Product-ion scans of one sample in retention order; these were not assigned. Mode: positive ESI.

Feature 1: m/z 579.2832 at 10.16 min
strong (>30%): 535.2673 503.2384 306.8980 521.5862 214.1540 291.2074 488.2251 514.1734 576.3940 553.2897 504.2442 207.1067 172.0398 237.1422 313.1936 366.2692 226.9544 295.3040 422.3225 447.9215 476.2501 185.1308 551.2809 552.2669 174.0215 510.8394 475.2537 328.1718

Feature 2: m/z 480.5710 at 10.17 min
strong (>30%): 256.3038 240.2699 311.1790 450.7696 477.3912 251.1628 341.8791 413.2745 355.1460 181.0539 433.1768 226.9657 228.2739 242.2728 349.2263 465.5381 464.5056 254.2805 268.3041 394.2697 416.9618 442.7980 441.3271 478.3202

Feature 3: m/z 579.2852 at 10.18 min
strong (>30%): 503.2438 535.2736 158.9604 505.2443 226.9469 482.5217 563.5236
medium (5-30%): 331.0265 447.2483 491.2883 420.2328 553.2294 306.8953 533.2380 263.1652 361.3311 331.2256 474.1528 530.6583 360.2462 174.1530 212.1378 491.2309 505.3087 243.9422 412.1843 460.2201 508.2586

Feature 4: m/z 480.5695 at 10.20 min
strong (>30%): 254.2874 169.0976 258.2796 477.3261 174.9365 363.2515 342.2986 386.7774 197.2205 226.2589 270.3108 256.2923 164.9183 213.0576 430.2573 432.7998 231.0132 360.4160 454.2875 475.9527 125.0759 215.1455 228.2680 301.1295 271.3147 360.3291 464.5031 413.2654

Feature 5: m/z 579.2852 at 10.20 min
strong (>30%): 226.9506 503.2429 504.2409 535.2656 551.2625 536.2699 520.5858 576.8915 476.2393 477.1909 507.3139 242.9236 492.2221 577.4102 306.8883 457.2659 475.2474 233.1840 243.1718 459.1787 178.1679 377.8856 457.2361 214.1600 442.8690 535.4276 550.0973 537.2775

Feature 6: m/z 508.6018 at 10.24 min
strong (>30%): 306.8943 226.9525 506.5745 90.9781 440.4427 471.8061 256.2995 263.9370 203.2467 284.3316 327.1989 438.2318 259.8948 303.8879 308.9008 505.3437 444.3733 468.3585 302.9207 345.4018 370.6508 441.2870 285.2976 342.0147 465.1939 270.3158 505.3974 158.9642

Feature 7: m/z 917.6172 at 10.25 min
strong (>30%): 551.2654 226.9497
medium (5-30%): 639.2817 522.5940 608.2522 158.9642 578.3209 410.4884 443.0235 553.2632 667.3176 740.7734 382.8261 446.8730 552.2604 582.8814 619.4451 252.8906 362.9299 442.8685 483.5369 495.5580 579.2450 702.8633 850.7905 298.9401 303.8393 456.8612

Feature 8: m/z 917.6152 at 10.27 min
strong (>30%): 552.2661 226.9506 551.2748 643.3049 494.5744 166.8895 806.5274 585.9033 181.1020 379.2890 639.2797 369.8737 221.1329 427.2859 519.2993 578.8960 913.6053 634.8715 711.7490 784.7914 132.9851 847.9493 203.0228 242.9298 580.2663 249.0382 345.2431 489.3622

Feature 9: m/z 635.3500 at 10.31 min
strong (>30%): 561.2833 562.2839 362.9254 563.2990 430.9110 226.9503 564.3071 158.9642
medium (5-30%): 534.2528 589.2844 461.2283 459.2234 473.2347 462.2439 533.2524 498.9012 460.2228 447.2140 608.2901 606.2956 633.2913 607.2875 487.2505 431.9135 448.2243 536.2737 575.2993 633.4143

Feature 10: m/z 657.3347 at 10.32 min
strong (>30%): 583.2415 252.8734 226.9500 540.2469 539.2447 589.2697 611.2791 456.8391 220.9520 279.1557 605.9275 624.3680 204.9183 371.1603 587.2839 611.5202 158.9663 243.0535 583.2751 346.2417 592.8190 285.2873 402.2119 586.2784 612.8300 644.2413 655.5654 289.1289

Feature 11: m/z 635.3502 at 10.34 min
strong (>30%): 561.2859 562.2888 563.2986
medium (5-30%): 461.2304 564.3026 460.2250 607.2913 533.2532 462.2411 226.9507 534.2611 535.2707 519.2362 517.2540 608.3010 459.2163 447.2137 519.2723 362.9247 589.2804
weak (<5%): 518.2558 505.2266 473.2311 474.2366 506.2647 515.2456 536.2698 158.9672

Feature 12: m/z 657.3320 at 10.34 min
strong (>30%): 585.2826 252.8852 469.1989 456.8425 464.9665 620.4123 388.8527 453.8164 470.2019 655.4382 281.1145 311.0312 326.3499 329.7419 653.9008 241.1214 492.3646 615.0792 420.8758 522.8242 627.1915 317.1329 521.1464 537.2245 572.2588 589.4708 467.2523 554.8401

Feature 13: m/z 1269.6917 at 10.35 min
strong (>30%): 635.3229 636.3241
medium (5-30%): 637.3354 226.9542 657.3128 634.3146 1257.6403 638.3287 474.9456 441.3203 547.3463 643.3582
weak (<5%): 460.8388 561.2574 715.2252 1198.9502 545.1508 658.8332 1104.7789 1202.3362 488.7589 588.2850 287.1731 661.8179 1133.1987 633.1967 750.7901 932.8036

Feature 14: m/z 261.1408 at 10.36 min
strong (>30%): 259.2815 219.0988 190.9768 259.0811 209.8772 259.1230 188.9798 158.9871 252.8595

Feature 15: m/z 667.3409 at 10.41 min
strong (>30%): 593.2750 465.2279 503.2433 594.2726
medium (5-30%): 635.2852 226.9469 550.2882 575.2608 636.2850 362.9243 311.2957 451.2256 480.2493 504.2464 481.2500 665.3582 619.2722 665.3268 502.9355 247.2417 430.9148 191.1058 243.9457 375.1552 466.2375 347.7844 158.9622 422.2776

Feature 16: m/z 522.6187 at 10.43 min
strong (>30%): 270.3120 520.5804 388.8497 184.8883 320.8656 519.5674 261.8593 456.8322 458.2327
medium (5-30%): 246.0043 321.8717 485.7854 156.1416 185.8926 519.8376 298.3421 439.1162 455.7693 453.3719 417.3317 271.3135 337.8469 372.3891 403.3751 518.5697 250.8790 270.2799 362.7284

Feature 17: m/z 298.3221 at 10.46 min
strong (>30%): 184.8915 252.8794 191.1473 159.9685 254.3110 201.0993 162.0152 266.2219 185.8954 213.1246 227.9533 280.2981 278.2992 256.9137 281.2519 172.7953 215.8878

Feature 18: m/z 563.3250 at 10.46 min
strong (>30%): 535.3095 226.9530 561.2863 433.1991 461.2315 435.2555 447.2177 534.2629 362.9282 561.3949 430.9135 536.2994 535.2567 294.9410 434.2436 448.2592 560.4312 246.8948 220.9349 520.5750 340.7431
medium (5-30%): 517.2490 52.9620 447.9601 213.1042 436.2600 456.3348 560.3771

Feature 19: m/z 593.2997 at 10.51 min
strong (>30%): 503.2469 504.2480 549.2822
medium (5-30%): 226.9549 388.8648 421.2381 184.8922 475.2481 505.2506 550.2942 252.8781 494.5560 417.2380 506.2369 493.2148 562.2889 565.2894 521.2882 194.1202 335.3748 420.2377 550.4941 547.2692 284.1494 335.1379 456.3386 476.6520 278.2889

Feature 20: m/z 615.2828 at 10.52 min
strong (>30%): 611.9241 612.9206 612.4289
medium (5-30%): 613.3434 611.4229 613.4666 582.8949 612.2695 578.8481 291.1838 604.8561 340.7795 276.9725 226.9476 216.9211 612.4961 392.9113 404.8111 420.9986 238.9079 413.8666 559.0159 268.1247 613.6788 227.2085 337.8321 366.3608 590.8176

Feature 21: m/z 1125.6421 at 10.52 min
strong (>30%): 563.3011
medium (5-30%): 564.3040 565.2984 226.9522 636.3292 562.2902 635.3194 637.3256 886.6119 244.9627 563.4288
weak (<5%): 299.0746 957.5286 259.1705 576.5234 656.7900 812.8871 437.1830 674.7369 555.6049 622.7540 660.8153 873.3110 901.5543 158.9668 189.1273 308.8941 430.9186

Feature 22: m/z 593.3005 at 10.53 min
strong (>30%): 503.2435 549.2879
medium (5-30%): 488.2129 504.2517 565.2822 591.4050 550.2845 456.8351 184.8897 422.2353 521.2877 566.2900 551.2949 388.8501 477.2648 427.5004 501.2297 320.8593 469.9156 510.2915 312.1489 408.1539 526.3442 343.2053 362.9306 163.1241 327.2032 421.2482

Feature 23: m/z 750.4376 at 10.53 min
strong (>30%): 709.3813 710.3821 711.3799 712.3796
medium (5-30%): 226.9493 693.3433 615.2603 713.3864 193.1197 695.3452 746.8466
weak (<5%): 694.3438 616.2630 148.1180 654.3164 658.4137 711.6596 450.1236 284.9319 325.0719 443.2800 684.9133 390.3556 315.0954 571.2843 619.4514 521.2473 593.2734

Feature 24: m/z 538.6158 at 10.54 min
strong (>30%): 536.6068 336.9332
medium (5-30%): 282.3243 318.8654 274.0987 243.1876 203.1876 417.7346 268.9566 268.9240 268.8522 418.1984 268.8163 493.5586 205.1127 226.9478 535.2209 176.8503 506.8536 342.2878 259.7896 371.1537 490.8123 535.3068 473.8064 286.3112 472.7846 217.1060

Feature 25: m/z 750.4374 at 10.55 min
strong (>30%): 709.3795 710.3848 711.3773
medium (5-30%): 712.3825 713.3831
weak (<5%): 748.8513 694.3502 522.2473 693.3535 746.8357 418.2349 709.4801 477.2218 226.9576 238.9111 509.5499 695.3464 413.2882 396.9378 696.3414 346.7983 613.3588 705.6938 335.0762 378.9166 713.2558 449.1655 496.5651

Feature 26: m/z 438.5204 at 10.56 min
strong (>30%): 371.1608 390.2179 216.1159 340.3490 317.1405 363.3360 184.8874 243.2899 346.9651 233.8442 374.1695 369.2046 397.2392 436.2642 232.9746 269.9562 216.9007 194.8855 320.8622 408.3428

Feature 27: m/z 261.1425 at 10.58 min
strong (>30%): 259.2825 221.1450 259.1545 129.0060 259.1228 125.1184 190.9988 196.1266 215.8849 182.2047 149.0666 236.8914

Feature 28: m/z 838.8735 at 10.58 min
strong (>30%): 226.9520
medium (5-30%): 362.9254 702.8693 770.8572 158.9647 498.9036 538.5965 400.1880 508.4635 566.8879 522.4022 609.4075 634.8740 447.8970 822.5343 323.0048 616.2656 692.8269 228.9490 271.8004 355.3825 836.6872 460.2375 294.9394 407.0330 705.6201 305.1110 403.8991

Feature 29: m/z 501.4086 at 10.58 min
strong (>30%): 226.9518
medium (5-30%): 362.9235 430.9226 437.2364 184.8882 158.9623 294.9352 388.8551 238.9143 339.0334 479.9387 242.2791 186.8818 142.9990 251.2449 229.0062 242.9239 280.8916 433.1233 235.1212 320.8664 463.3039 160.9833 389.8518 252.8848 290.1458 324.8423 265.1515

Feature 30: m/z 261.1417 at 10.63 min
strong (>30%): 259.0803 188.9905 259.1159 180.9841 215.8846 259.2864 217.8835 230.8740 245.1091 223.1945 241.2699 231.0070

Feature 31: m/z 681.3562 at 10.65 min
strong (>30%): 593.2690 226.9537 594.2779 504.2473 549.2888 465.2459 503.2485 158.9610 466.2281
medium (5-30%): 576.2855 498.8995 566.3372 592.3223 173.0828 635.2914 524.6641 595.2805 550.2769 439.5117 537.6857 677.5069 351.2443 655.3160 480.2452 85.0050 382.2422 501.2360 447.9801

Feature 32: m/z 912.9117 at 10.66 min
strong (>30%): 494.5644
medium (5-30%): 495.5654 551.2702 909.6355 906.8254 607.2561 496.5702 552.2615 842.2958 366.9053 226.9497 494.5148 615.3702 439.4825 207.1323 362.9225 495.2434 522.6056 621.2840 841.0602 301.2119 403.2385 517.7850 597.2439 119.1254 579.2615
weak (<5%): 430.8968 508.5834

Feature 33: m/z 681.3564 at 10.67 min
strong (>30%): 593.2761 503.2453 594.2794 549.2849 226.9501 550.2897 158.9597 678.4676
medium (5-30%): 242.9299 636.2977 465.2274 543.5541 504.3025 505.2639 678.9154 243.9297 473.8537 519.2088 548.2831 586.2938 481.2515 460.8478 466.2476 466.5433 544.4360 651.2985 130.0342 679.4919

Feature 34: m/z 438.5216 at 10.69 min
strong (>30%): 371.1614 251.8032 388.3915
medium (5-30%): 308.8940 397.4053 243.2934 252.8800 156.9907 413.3727 290.7967 173.9612 219.9595 368.1876 179.1787 214.2510 229.2650 346.0533 215.2579 403.1030 134.1028 186.2237 201.1019 301.1707 400.8485 270.2764 338.8423 322.0321 395.6814

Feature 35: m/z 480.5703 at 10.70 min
strong (>30%): 441.2928 254.2827 464.5141
medium (5-30%): 178.9976 251.1247 271.7180 242.1548 270.3059 379.3260 209.0387 211.1995 217.0852 478.4567 192.7822 282.3373 443.3003 217.8541 400.1436 268.8452 301.8585 171.0415 226.9445 285.8133 287.3217 376.3588 285.8628 298.3040 352.4019

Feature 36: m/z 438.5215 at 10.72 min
strong (>30%): 371.1577 214.2560 429.3865 242.2814 371.3947 321.7750 265.7931 406.7192 396.9532 292.8671 175.1470 296.9307 395.8160 436.4258 372.1660 249.8899 253.2454 302.1870 411.4005

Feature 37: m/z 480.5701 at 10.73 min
strong (>30%): 441.2903 442.2940 256.3045
medium (5-30%): 226.9625 71.8862 441.3540 284.8206 163.1467 226.2551 443.3213 465.5134 477.3212 478.8486 255.2891 429.3246 394.9572 256.2662 342.8730 353.6620 254.2952

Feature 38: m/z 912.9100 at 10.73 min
strong (>30%): 494.5638 495.5677 551.2631
medium (5-30%): 552.2679 226.9500 522.5909 640.3002 496.5804 158.9628 553.2697 305.3713 910.6527 909.6347 185.8898 227.9530 831.5568 332.0009 464.8594 516.9164 480.5543 830.5696 306.9313 408.9176 685.4802 313.1725 497.3232 631.2608 242.9204

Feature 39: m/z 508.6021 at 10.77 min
strong (>30%): 226.9539 441.2903 506.5495 308.8893 371.1591 270.3232 188.1049 298.3176
medium (5-30%): 210.1161 238.2590 374.8929 430.0215 327.3573 440.1577 332.8062 477.2904 371.8817 294.1865 370.8807 451.8047 362.9211 483.3050 443.3042 496.8126 232.1243 306.8925 410.2183 503.4575

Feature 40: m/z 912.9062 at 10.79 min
strong (>30%): 494.5668 495.5705
medium (5-30%): 551.2636 552.2692 496.5722 639.2707 226.9515 553.2692 909.5679 391.1935 522.5980 646.8218 430.9077 165.0130 551.1625 909.6219 534.2590 301.1712 635.7394 763.7766 200.9413 297.9814 483.5292 494.4874 498.3185 226.9808 308.8839 331.1860

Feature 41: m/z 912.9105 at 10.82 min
strong (>30%): 494.5681 495.5698 551.2656
medium (5-30%): 552.2714 496.5738 226.9505 830.5800 639.2955 607.2454 910.6655 901.3170 497.5758 723.7898 831.5652 302.2188 306.8945 548.2700 496.5302 553.2912 909.6257 437.8832 910.5992 643.5366 385.2180 458.8683 259.1646 476.9441 800.2731

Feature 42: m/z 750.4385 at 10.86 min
strong (>30%): 709.3811 710.3844 711.3802
medium (5-30%): 712.3827 713.3856
weak (<5%): 693.3501 695.3452

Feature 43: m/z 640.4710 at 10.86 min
strong (>30%): 633.4782 638.4719 174.9445 283.2603 283.1407 371.1742 364.9242 525.1758 594.0152 259.1515 282.8796 368.8911 617.7286 570.4520 637.9575 234.1973 256.2251 511.5600 569.3166 636.5475 265.9589 536.3632 550.5879 611.4332 636.8287 133.0862 216.9271 638.3111

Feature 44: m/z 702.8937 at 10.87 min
strong (>30%): 226.9498 430.9152 158.9655 701.3272
medium (5-30%): 634.8575 362.9269 699.4883 498.9084 345.1641 495.5589 566.8887 657.3053 677.6562 698.9902 294.9358 347.2543 572.3751 571.3615 583.2701 700.5907 515.2126 541.2276 265.9557 401.2077 439.3541 557.2427 199.0556 700.4606

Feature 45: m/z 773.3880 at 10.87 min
strong (>30%): 226.9514 158.9650 430.9133
medium (5-30%): 362.9254 345.1648 566.8911 498.8948 263.1278 301.2195 200.9572 771.4811 474.0847 473.0725 417.0111 494.5619 771.6233 683.0706 702.8522 292.1357 371.2724 769.6620 770.8573 447.8968 491.3458 613.2357 174.9577 189.1658 252.9133

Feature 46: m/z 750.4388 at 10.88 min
strong (>30%): 709.3815 711.3815 710.3853
medium (5-30%): 712.3828
weak (<5%): 693.3503 713.3823 695.3431

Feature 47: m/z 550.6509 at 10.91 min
strong (>30%): 170.0773 274.1808 340.3630 158.9643 185.0821 370.9999 535.4207 508.5410 130.0251 534.5437 226.9515 450.7271 466.5328 548.3249 200.9496 230.9224 534.3459 298.3449 415.8651 455.3316 493.5226 274.0655 380.3501 481.2534 492.5427

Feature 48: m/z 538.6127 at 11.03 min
strong (>30%): 536.6099
medium (5-30%): 282.3155 520.5759 158.9616 336.9470 286.3091 111.1169 500.2884 215.7908 270.3155 536.3713 453.7526 499.2754 494.5327 307.7231 405.8463 472.9610 493.5132 255.2921 461.2488 471.3393 198.1829 268.3004 324.3324 324.3646 495.3098 143.1082 212.2360

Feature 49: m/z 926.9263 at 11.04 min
strong (>30%): 494.5650 495.5692
medium (5-30%): 226.9486 508.5811 924.0307 494.8449 538.6010 366.0557 923.5895 521.8870 158.9666 358.8756 362.9371 611.2892 236.1165 600.8192 472.9090 494.2695 496.5730 557.7031 593.2720 634.7398 772.6724 494.3270 924.1919 226.9863 227.1750 497.5711

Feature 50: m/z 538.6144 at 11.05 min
strong (>30%): 536.6102
medium (5-30%): 282.3130 283.3193 520.5885 336.9245 521.5759 265.9599 453.7869 200.9495 492.5540 269.2990 535.4335 536.3901 113.0215 166.0139 284.3372 388.8308 497.3453 129.9864 158.9634 337.0167 489.8156 479.3364 535.2385 535.2891 184.8898 498.9711 508.2652

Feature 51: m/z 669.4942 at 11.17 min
strong (>30%): 362.9276 226.9518 666.9932 158.9667 283.2641
medium (5-30%): 498.9027 329.1571 667.4002 311.2985 173.1591 457.3215 114.1075 258.2008 452.1947 667.4843 271.1903 421.3175 530.4659 430.9118 574.0988 146.1192 227.9592 603.5797 444.3993 568.9129 494.5670 603.8047 650.4000

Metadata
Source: Cyanobacteria
Instrument: maXis
Preparation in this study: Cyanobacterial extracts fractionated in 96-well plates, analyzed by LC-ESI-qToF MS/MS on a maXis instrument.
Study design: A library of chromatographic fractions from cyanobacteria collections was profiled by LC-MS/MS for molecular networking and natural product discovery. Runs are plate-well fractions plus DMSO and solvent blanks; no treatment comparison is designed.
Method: LC-ESI-qToF MS/MS, maXis
Data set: Cyanobacteria
